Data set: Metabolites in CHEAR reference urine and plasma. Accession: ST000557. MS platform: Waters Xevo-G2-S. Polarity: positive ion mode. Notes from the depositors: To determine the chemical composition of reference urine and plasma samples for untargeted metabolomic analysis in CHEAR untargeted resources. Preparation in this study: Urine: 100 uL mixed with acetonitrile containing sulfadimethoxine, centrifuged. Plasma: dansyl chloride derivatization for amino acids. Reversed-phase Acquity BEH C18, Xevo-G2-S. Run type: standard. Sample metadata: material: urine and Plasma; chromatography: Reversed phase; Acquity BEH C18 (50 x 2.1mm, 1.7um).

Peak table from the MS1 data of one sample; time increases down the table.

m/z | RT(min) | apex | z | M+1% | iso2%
312.859 | 4.69 | 2.6e2 | - | - | -
513.818 | 4.69 | 2.0e2 | - | - | -
194.116 | 4.71 | 4.6e2 | - | - | -
284.890 | 4.71 | 3.3e2 | - | - | -
130.007 | 4.71 | 2.4e2 | - | - | -
328.204 | 4.71 | 2.3e2 | - | - | -
494.827 | 4.71 | 2.1e2 | - | - | -
184.114 | 4.73 | 3.9e2 | - | - | -
201.977 | 4.73 | 3.6e2 | - | - | -
556.245 | 4.73 | 2.7e2 | - | - | -
170.471 | 4.73 | 1.9e2 | - | - | -
110.018 | 4.74 | 5.3e2 | - | - | -
225.911 | 4.74 | 3.3e2 | - | - | -
174.964 | 4.74 | 2.2e2 | - | - | -
337.106 | 4.74 | 1.6e2 | - | - | -
142.985 | 4.76 | 3.2e2 | - | - | -
159.960 | 4.78 | 3.9e2 | - | - | -
282.903 | 4.78 | 1.7e2 | - | - | -
344.231 | 4.78 | 1.7e2 | - | - | -
255.946 | 4.80 | 4.9e2 | - | - | -
284.905 | 4.80 | 4.2e2 | - | - | -
322.899 | 4.80 | 4.0e2 | - | - | -
171.143 | 4.80 | 3.4e2 | - | - | -
261.131 | 4.80 | 3.0e2 | - | - | -
308.885 | 4.80 | 2.7e2 | - | - | -
293.853 | 4.81 | 3.8e2 | - | - | -
287.902 | 4.81 | 3.3e2 | - | - | -
181.990 | 4.81 | 3.1e2 | - | - | -
190.975 | 4.81 | 2.0e2 | - | - | -
177.976 | 4.81 | 1.5e2 | - | - | -
286.902 | 4.83 | 3.3e2 | - | - | -
237.043 | 4.83 | 3.0e2 | - | - | -
224.128 | 4.83 | 2.6e2 | - | - | -
201.994 | 4.83 | 2.4e2 | - | - | -
557.308 | 4.83 | 2.2e2 | - | - | -
180.984 | 4.83 | 2.1e2 | - | - | -
390.823 | 4.83 | 1.6e2 | - | - | -
304.882 | 4.85 | 4.8e2 | - | - | -
252.088 | 4.85 | 4.2e2 | - | - | -
114.971 | 4.85 | 1.8e2 | - | - | -
102.012 | 4.85 | 1.7e2 | - | - | -
266.932 | 4.86 | 5.2e2 | - | - | -
253.075 | 4.86 | 3.7e2 | - | - | -
266.949 | 4.86 | 2.1e2 | - | - | -
390.841 | 4.86 | 1.8e2 | - | - | -
267.934 | 4.86 | 1.7e2 | - | - | -
296.045 | 4.86 | 1.6e2 | - | - | -
171.153 | 4.88 | 4.8e2 | - | - | -
557.288 | 4.88 | 4.4e2 | - | - | -
149.958 | 4.88 | 3.5e2 | - | - | -
370.840 | 4.88 | 3.1e2 | - | - | -
160.962 | 4.88 | 2.3e2 | - | - | -
466.822 | 4.88 | 1.3e2 | - | - | -
144.989 | 4.90 | 4.8e2 | - | - | -
174.957 | 4.90 | 4.8e2 | - | - | -
135.998 | 4.90 | 3.6e2 | - | - | -
143.994 | 4.90 | 2.3e2 | - | - | -
225.907 | 4.91 | 3.4e2 | - | - | -
389.837 | 4.91 | 1.9e2 | - | - | -
156.975 | 4.93 | 2.2e2 | - | - | -
284.895 | 4.95 | 4.8e2 | - | - | -
151.040 | 4.95 | 2.6e2 | - | - | -
183.996 | 4.95 | 2.6e2 | - | - | -
168.017 | 4.95 | 2.4e2 | - | - | -
132.527 | 4.95 | 2.2e2 | - | - | -
388.267 | 4.95 | 2.1e2 | - | - | -
237.937 | 4.95 | 2.0e2 | - | - | -
577.878 | 4.95 | 1.3e2 | - | - | -
392.821 | 4.96 | 4.3e2 | - | - | -
113.016 | 4.96 | 3.3e2 | - | - | -
183.987 | 4.96 | 3.0e2 | - | - | -
301.888 | 4.96 | 2.9e2 | - | - | -
331.877 | 4.96 | 2.4e2 | - | - | -
187.955 | 4.96 | 2.3e2 | - | - | -
199.982 | 4.96 | 2.2e2 | - | - | -
143.979 | 4.96 | 2.1e2 | - | - | -
200.985 | 4.96 | 1.9e2 | - | - | -
282.916 | 4.96 | 1.8e2 | - | - | -
495.790 | 4.96 | 1.7e2 | - | - | -
404.810 | 4.96 | 1.6e2 | - | - | -
118.081 | 4.99 | 4.7e2 | - | - | -
288.922 | 4.99 | 4.4e2 | - | - | -
255.944 | 4.99 | 3.8e2 | - | - | -
154.992 | 4.99 | 3.3e2 | - | - | -
149.948 | 4.99 | 2.2e2 | - | - | -
306.882 | 5.00 | 5.1e2 | - | - | -
557.277 | 5.00 | 4.1e2 | - | - | -
179.014 | 5.00 | 3.3e2 | - | - | -
266.945 | 5.00 | 3.1e2 | - | - | -
102.536 | 5.00 | 2.4e2 | - | - | -
130.012 | 5.00 | 2.0e2 | - | - | -
98.982 | 5.00 | 1.7e2 | - | - | -
159.957 | 5.02 | 4.6e2 | - | - | -
111.521 | 5.02 | 4.1e2 | - | - | -
158.012 | 5.02 | 3.3e2 | - | - | -
451.813 | 5.02 | 2.1e2 | - | - | -
312.007 | 5.04 | 4.5e2 | - | - | -
135.998 | 5.04 | 3.4e2 | - | - | -
159.952 | 5.04 | 2.8e2 | - | - | -
172.972 | 5.04 | 2.6e2 | - | - | -
